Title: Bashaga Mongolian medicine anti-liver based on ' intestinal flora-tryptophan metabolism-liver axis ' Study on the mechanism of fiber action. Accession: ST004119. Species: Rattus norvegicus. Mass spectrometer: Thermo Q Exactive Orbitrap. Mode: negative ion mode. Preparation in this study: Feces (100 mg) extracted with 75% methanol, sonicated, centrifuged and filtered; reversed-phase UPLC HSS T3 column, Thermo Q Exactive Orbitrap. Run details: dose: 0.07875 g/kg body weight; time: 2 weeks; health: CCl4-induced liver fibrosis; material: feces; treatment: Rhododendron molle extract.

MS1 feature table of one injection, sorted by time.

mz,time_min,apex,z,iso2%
384.918,1.67,1.1e5,-,-
282.029,1.67,9.3e4,-,-
407.096,1.67,8.8e4,-,-
491.154,1.67,7.5e4,-,-
291.952,1.67,7.2e4,-,-
264.953,1.67,5.8e4,-,-
233.078,1.67,4.0e4,-,-
291.120,1.67,2.9e4,-,-
341.109,1.70,5.3e5,1,-
161.045,1.70,5.2e5,-,-
387.115,1.70,5.1e5,1,-
266.088,1.70,4.9e5,-,-
220.082,1.70,4.7e5,-,-
344.947,1.70,4.7e5,-,-
377.086,1.70,4.2e5,1,30
101.023,1.70,3.7e5,-,-
346.944,1.70,2.4e5,1,-
209.012,1.70,2.0e5,-,-
152.985,1.70,1.8e5,-,-
173.056,1.70,1.6e5,-,-
308.971,1.70,1.6e5,-,-
259.986,1.70,1.5e5,-,-
362.990,1.70,9.6e4,-,-
205.028,1.70,9.1e4,-,-
441.034,1.70,8.1e4,-,-
100.039,1.70,8.1e4,-,-
160.061,1.70,8.1e4,-,-
365.005,1.70,7.5e4,-,-
484.016,1.70,6.9e4,-,-
300.040,1.70,6.6e4,-,-
203.067,1.70,6.6e4,-,-
142.050,1.70,6.4e4,-,-
459.045,1.70,6.1e4,-,-
305.992,1.70,5.0e4,-,-
255.018,1.70,4.8e4,-,-
192.992,1.70,4.5e4,-,-
159.975,1.70,4.2e4,-,-
310.968,1.70,3.9e4,-,-
334.036,1.70,3.8e4,-,-
440.026,1.70,3.5e4,-,-
353.066,1.70,3.4e4,-,-
181.017,1.74,4.5e5,-,-
241.002,1.74,2.5e5,-,-
252.018,1.74,2.4e5,-,-
194.996,1.74,1.9e5,-,-
274.105,1.74,1.4e5,-,-
319.000,1.74,1.3e5,-,-
169.017,1.74,1.2e5,-,-
211.028,1.74,1.1e5,-,-
177.040,1.74,1.1e5,-,-
320.008,1.74,1.0e5,-,-
221.066,1.74,9.7e4,-,-
224.023,1.74,8.1e4,-,-
419.107,1.74,7.1e4,-,-
284.045,1.74,7.0e4,-,-
167.001,1.74,7.0e4,-,-
281.088,1.74,6.9e4,-,-
202.071,1.74,6.8e4,-,-
263.077,1.74,6.8e4,-,-
170.045,1.74,6.5e4,-,-
222.007,1.74,5.6e4,-,-
207.050,1.74,5.5e4,-,-
155.045,1.74,5.0e4,-,-
486.031,1.74,4.9e4,-,-
236.077,1.74,4.3e4,-,-
234.062,1.74,4.2e4,-,-
267.072,1.74,3.9e4,-,-
262.093,1.74,3.9e4,-,-
194.012,1.74,3.5e4,-,-
250.093,1.74,3.3e4,-,-
245.078,1.74,3.0e4,-,-
238.129,1.77,3.3e5,-,-
379.136,1.77,2.5e5,-,-
335.092,1.77,2.1e5,-,-
503.162,1.77,1.9e5,-,-
549.167,1.77,1.7e5,-,-
237.066,1.77,1.7e5,-,-
445.131,1.77,1.6e5,-,-
217.083,1.77,1.5e5,-,-
196.072,1.77,1.5e5,-,-
285.022,1.77,1.3e5,-,-
311.098,1.77,1.2e5,-,-
307.072,1.77,1.2e5,-,-
318.131,1.77,1.1e5,-,-
253.093,1.77,8.7e4,-,-
566.157,1.77,8.6e4,-,-
223.108,1.77,8.5e4,-,-
264.145,1.77,8.5e4,-,-
288.120,1.77,8.4e4,-,-
244.094,1.77,8.3e4,-,-
203.013,1.77,8.3e4,-,-
174.076,1.77,8.2e4,-,-
200.067,1.77,8.0e4,-,-
234.019,1.77,7.7e4,-,-
665.214,1.77,7.7e4,-,-
182.056,1.77,7.5e4,-,-
290.088,1.77,7.5e4,-,-
105.018,1.77,7.4e4,-,-
188.092,1.77,6.6e4,-,-
305.135,1.77,6.5e4,-,-
254.034,1.77,6.2e4,-,-
201.087,1.77,6.1e4,-,-
268.050,1.77,6.0e4,-,-
231.098,1.77,5.9e4,-,-
287.034,1.77,5.8e4,-,-
230.078,1.77,5.6e4,-,-
193.017,1.77,5.5e4,-,-
519.156,1.77,4.8e4,-,-
357.104,1.77,4.3e4,-,-
225.099,1.77,4.3e4,-,-
299.136,1.77,4.3e4,-,-
539.138,1.77,4.0e4,-,-
250.050,1.77,3.8e4,-,-
184.072,1.77,3.7e4,-,-
278.045,1.77,3.7e4,-,-
262.057,1.77,3.7e4,-,-
174.040,1.77,3.6e4,-,-
260.089,1.77,3.3e4,-,-
306.113,1.81,7.6e4,-,-
251.077,1.81,6.0e4,-,-
287.926,1.81,4.7e4,-,-
317.936,1.81,4.7e4,-,-
289.923,1.81,3.0e4,-,-
214.879,1.84,5.2e5,-,-
146.965,1.84,5.1e5,-,-
168.886,1.84,2.1e5,-,-
206.972,1.84,2.0e5,-,-
216.876,1.84,1.7e5,-,-
186.897,1.84,1.2e5,-,-
170.883,1.84,7.8e4,-,-
338.109,1.84,5.8e4,-,-
616.117,1.84,4.4e4,-,-
175.968,1.84,4.1e4,-,-
188.894,1.84,4.0e4,-,-
191.854,1.84,3.8e4,-,-
195.905,1.88,3.2e5,-,-
213.916,1.88,8.0e4,-,-
192.958,1.88,7.1e4,-,-
129.975,1.88,5.2e4,-,-
153.899,1.88,4.3e4,-,-
201.905,1.88,4.0e4,-,-
257.915,1.88,3.6e4,-,-
138.906,1.88,3.2e4,-,-
184.914,1.88,2.9e4,-,-
191.946,1.92,3.6e5,-,-
220.814,1.92,3.2e5,-,-
218.817,1.92,3.2e5,-,-
225.926,1.92,3.0e5,-,-
218.861,1.92,2.3e5,-,-
176.874,1.92,1.9e5,-,-
220.858,1.92,1.7e5,-,-
155.873,1.92,1.5e5,-,-
245.836,1.92,1.5e5,-,-
142.913,1.92,1.1e5,-,-
247.833,1.92,1.1e5,-,-
237.886,1.92,1.1e5,-,-
222.811,1.92,1.0e5,-,-
150.982,1.92,9.7e4,-,-
222.857,1.92,9.6e4,-,-
210.867,1.92,9.4e4,-,-
195.967,1.92,9.4e4,-,-
157.871,1.92,9.3e4,-,-
193.839,1.92,8.6e4,-,-
186.903,1.92,8.4e4,-,-
183.847,1.92,6.6e4,-,-
193.952,1.92,4.6e4,-,-
149.912,1.92,4.1e4,-,-
212.884,1.92,3.1e4,-,-
321.904,1.92,3.0e4,-,-
170.870,1.92,3.0e4,-,-
250.908,1.92,2.9e4,-,-
133.013,1.95,2.3e5,-,-
157.900,1.95,2.1e5,-,-
208.936,1.95,1.7e5,-,-
228.846,1.95,1.0e5,-,-
200.850,1.95,9.7e4,-,-
239.886,1.95,9.3e4,-,-
191.842,1.95,8.4e4,-,-
241.882,1.95,8.2e4,-,-
152.894,1.95,6.9e4,-,-
197.889,1.95,6.7e4,-,-
202.847,1.95,6.7e4,-,-
134.987,1.95,5.9e4,-,-
230.843,1.95,5.8e4,-,-
272.855,1.95,5.8e4,-,-
104.927,1.95,5.6e4,-,-
227.870,1.95,5.6e4,-,-
263.876,1.95,5.1e4,-,-
304.915,1.95,4.9e4,-,-
148.878,1.95,4.2e4,-,-
245.881,1.95,4.0e4,-,-
188.932,1.95,3.6e4,-,-
207.918,1.99,1.9e5,-,-
200.880,1.99,6.7e4,-,-
163.913,1.99,5.0e4,-,-
116.931,1.99,4.4e4,-,-
230.882,1.99,3.6e4,-,-
185.892,1.99,3.5e4,-,-
197.906,1.99,3.5e4,-,-
296.810,1.99,3.2e4,-,-
247.899,1.99,3.2e4,-,-
228.821,1.99,3.0e4,-,-
229.874,1.99,3.0e4,-,-
214.859,1.99,2.9e4,-,-
322.886,1.99,2.9e4,-,-
295.831,1.99,2.9e4,-,-
198.936,2.02,6.8e4,-,-
244.897,2.02,5.9e4,-,-
258.902,2.02,5.7e4,-,-
192.928,2.02,5.4e4,-,-
278.841,2.02,4.6e4,-,-
235.844,2.02,3.3e4,-,-
179.935,2.10,1.0e5,-,-
203.845,2.10,9.8e4,-,-
291.884,2.10,9.2e4,-,-
189.850,2.10,4.2e4,-,-
308.864,2.10,4.1e4,-,-
259.835,2.10,4.0e4,-,-
144.942,2.10,3.8e4,-,-
248.922,2.10,3.4e4,-,-
204.902,2.10,3.4e4,-,-
228.904,2.10,3.2e4,-,-
327.560,2.10,3.0e4,-,-
210.913,2.10,2.9e4,-,-
190.928,2.13,4.6e5,-,-
251.846,2.13,3.5e5,-,-
133.013,2.13,3.2e5,-,-
307.856,2.13,2.2e5,-,-
276.868,2.13,2.1e5,-,-
259.878,2.13,1.8e5,-,-
127.869,2.13,1.7e5,-,-
247.892,2.13,1.6e5,-,-
231.882,2.13,1.4e5,-,-
196.884,2.13,1.3e5,-,-
320.886,2.13,1.3e5,-,-
216.880,2.13,1.2e5,-,-
209.833,2.13,1.1e5,-,-
239.903,2.13,9.4e4,-,-
218.876,2.13,9.0e4,-,-
159.859,2.13,8.6e4,-,-
226.909,2.13,7.7e4,-,-
324.846,2.13,7.3e4,-,-
249.892,2.13,7.3e4,-,-
152.894,2.13,7.2e4,-,-
214.892,2.13,6.7e4,-,-
182.919,2.13,6.5e4,-,-
253.843,2.13,6.3e4,-,-
278.853,2.13,6.1e4,-,-
286.896,2.13,6.0e4,-,-
205.852,2.13,5.8e4,-,-
188.858,2.13,5.3e4,-,-
233.856,2.13,5.2e4,-,-
362.875,2.13,4.9e4,-,-
308.874,2.13,4.9e4,-,-
337.877,2.13,4.9e4,-,-
232.939,2.13,4.8e4,-,-
297.827,2.13,4.8e4,-,-
263.866,2.13,4.7e4,-,-
246.864,2.13,4.5e4,-,-
246.895,2.13,4.2e4,-,-
172.863,2.13,4.1e4,-,-
336.858,2.13,4.1e4,-,-
297.733,2.13,4.0e4,-,-
206.824,2.13,3.9e4,-,-
161.893,2.13,3.9e4,-,-
310.857,2.13,3.7e4,-,-
196.926,2.13,3.5e4,-,-
178.915,2.13,3.5e4,-,-
218.853,2.13,3.3e4,-,-
236.852,2.13,3.3e4,-,-
366.776,2.13,3.2e4,-,-
326.846,2.13,3.1e4,-,-
174.863,2.13,3.0e4,-,-
241.793,2.13,3.0e4,-,-
256.893,2.13,2.9e4,-,-
295.736,2.13,2.9e4,-,-
115.002,2.13,2.9e4,-,-
187.850,2.17,4.7e4,-,-
159.886,2.17,4.2e4,-,-
209.918,2.17,3.9e4,-,-
173.870,2.17,3.5e4,-,-
125.872,2.21,2.3e5,-,-
157.862,2.21,1.3e5,-,-
177.844,2.21,8.6e4,-,-
179.841,2.21,7.7e4,-,-
217.865,2.21,7.6e4,-,-
269.906,2.21,5.4e4,-,-
187.873,2.21,5.3e4,-,-
241.911,2.21,4.8e4,-,-
198.808,2.21,4.0e4,-,-
292.994,2.21,3.5e4,-,-
314.817,2.21,2.8e4,-,-
195.855,2.24,5.5e5,-,-
249.849,2.24,5.5e5,-,-
222.874,2.24,3.9e5,-,-
207.836,2.24,3.8e5,-,-
205.839,2.24,3.4e5,-,-
224.871,2.24,3.3e5,1,50
226.824,2.24,2.7e5,-,-
176.836,2.24,2.6e5,-,-
178.833,2.24,2.4e5,-,-
232.858,2.24,2.1e5,-,-
163.928,2.24,1.4e5,-,-
204.863,2.24,1.3e5,-,-
224.908,2.24,1.3e5,-,-
215.868,2.24,1.2e5,-,-
163.846,2.24,1.1e5,-,-
206.860,2.24,9.2e4,-,-
180.830,2.24,8.6e4,-,-
246.886,2.24,8.2e4,-,-
288.953,2.24,6.8e4,-,-
235.941,2.24,6.1e4,-,-
262.961,2.24,4.8e4,-,-
214.033,2.24,4.6e4,-,-
280.940,2.24,4.6e4,-,-
259.999,2.24,4.5e4,-,-
307.958,2.24,3.8e4,-,-
138.066,2.24,3.6e4,-,-
285.964,2.24,3.3e4,-,-
201.980,2.24,3.3e4,-,-
182.896,2.24,3.2e4,-,-
120.898,2.24,3.1e4,-,-
227.894,2.24,2.9e4,-,-
299.927,2.24,2.9e4,-,-
316.893,2.24,2.9e4,-,-
245.971,2.28,3.0e5,-,-
270.911,2.28,1.7e5,-,-
240.902,2.28,1.4e5,-,-
272.908,2.28,1.3e5,-,-
228.968,2.28,1.0e5,-,-
116.034,2.28,9.1e4,-,-
290.968,2.28,8.1e4,-,-
276.004,2.28,7.9e4,-,-
278.992,2.28,7.7e4,-,-
297.930,2.28,7.0e4,-,-
231.023,2.28,6.1e4,-,-
142.875,2.28,6.0e4,-,-
324.949,2.28,5.9e4,-,-
261.875,2.28,5.8e4,-,-
217.083,2.28,5.1e4,-,-
244.963,2.28,4.8e4,-,-
280.868,2.28,3.6e4,-,-
189.870,2.28,3.3e4,-,-
144.872,2.28,3.2e4,-,-
297.983,2.28,2.9e4,-,-
103.919,2.31,1.9e5,-,-
201.847,2.31,1.3e5,-,-
322.114,2.31,8.0e4,-,-
203.855,2.31,8.0e4,-,-
180.918,2.31,6.0e4,-,-
213.882,2.31,5.9e4,-,-
220.834,2.31,5.7e4,-,-
215.996,2.31,5.1e4,-,-
228.866,2.31,5.0e4,-,-
247.853,2.31,4.0e4,-,-
264.002,2.31,3.6e4,-,-
208.028,2.31,3.1e4,-,-
122.893,2.35,4.2e5,-,-
262.002,2.35,2.5e5,-,-
216.853,2.35,2.0e5,1,-
124.890,2.35,1.4e5,-,-
234.855,2.35,1.1e5,-,-
278.865,2.35,6.6e4,-,-
260.994,2.35,6.5e4,-,-
188.912,2.35,5.5e4,-,-
152.894,2.35,5.0e4,-,-
205.860,2.35,4.8e4,-,-
315.921,2.35,4.0e4,-,-
275.089,2.35,3.5e4,-,-
246.029,2.35,3.4e4,-,-
251.973,2.35,3.1e4,-,-
378.929,2.35,2.9e4,-,-
182.045,2.39,3.2e4,-,-
355.975,2.39,3.0e4,-,-
200.997,2.42,6.2e4,-,-
178.017,2.42,4.1e4,-,-
145.013,2.46,4.1e5,-,-
188.002,2.46,2.5e5,-,-
202.029,2.46,2.4e5,-,-
236.023,2.46,2.1e5,-,-
187.108,2.46,1.9e5,-,-
245.078,2.46,1.8e5,-,-
288.120,2.46,1.6e5,-,-
218.103,2.46,1.6e5,-,-
683.262,2.46,1.5e5,1,-
153.030,2.46,1.4e5,-,-
198.088,2.46,1.3e5,-,-
184.072,2.46,1.3e5,-,-
254.070,2.46,1.2e5,-,-
140.082,2.46,1.2e5,-,-
150.041,2.46,1.2e5,-,-
327.096,2.46,1.1e5,-,-
233.972,2.46,1.1e5,-,-
187.072,2.46,1.0e5,-,-
163.060,2.46,9.6e4,-,-
225.091,2.46,9.1e4,-,-
306.113,2.46,8.1e4,-,-
101.023,2.46,7.7e4,-,-
227.936,2.46,7.5e4,-,-
204.087,2.46,7.1e4,-,-
